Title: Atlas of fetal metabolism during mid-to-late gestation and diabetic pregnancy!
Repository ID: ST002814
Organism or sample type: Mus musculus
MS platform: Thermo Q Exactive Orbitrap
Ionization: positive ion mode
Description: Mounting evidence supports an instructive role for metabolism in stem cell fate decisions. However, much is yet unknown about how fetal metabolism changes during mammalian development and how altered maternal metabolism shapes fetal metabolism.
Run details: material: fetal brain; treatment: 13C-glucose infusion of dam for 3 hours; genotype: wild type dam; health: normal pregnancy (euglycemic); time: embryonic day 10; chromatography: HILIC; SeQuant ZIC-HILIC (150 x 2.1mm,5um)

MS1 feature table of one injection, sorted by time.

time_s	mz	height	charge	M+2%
594	380.129	2.5e4	-	-
594	265.056	2.3e4	-	-
594	516.185	2.0e4	-	-
594	488.163	2.0e4	-	-
594	287.087	1.6e4	-	-
594	203.139	1.5e4	-	-
594	118.052	1.0e4	-	-
594	298.137	1.0e4	-	-
594	116.107	1.0e4	-	-
594	275.934	8.3e3	-	-
597	538.167	2.7e4	-	-
597	203.073	2.5e4	-	-
597	351.068	1.2e4	-	-
597	190.010	1.1e4	-	-
597	338.901	1.0e4	-	-
601	142.948	1.1e5	-	-
601	192.050	9.2e4	-	-
601	290.098	4.7e4	-	-
601	218.984	4.7e4	-	-
601	404.025	4.5e4	-	-
601	204.147	3.7e4	-	-
601	300.983	2.9e4	-	-
601	187.000	2.4e4	-	-
601	262.907	2.0e4	-	-
601	164.930	2.0e4	-	-
601	158.922	1.7e4	-	-
601	316.961	1.6e4	-	-
601	260.010	1.6e4	-	-
601	189.134	1.5e4	-	-
601	300.891	1.4e4	-	-
601	322.965	1.2e4	-	-
601	379.915	1.1e4	-	-
601	380.857	1.1e4	-	-
601	373.911	8.9e3	-	-
604	203.006	7.7e4	1	-
604	340.080	4.5e4	-	-
604	332.053	2.4e4	-	-
604	203.228	2.4e4	-	-
604	262.139	2.2e4	-	-
604	201.973	1.9e4	-	-
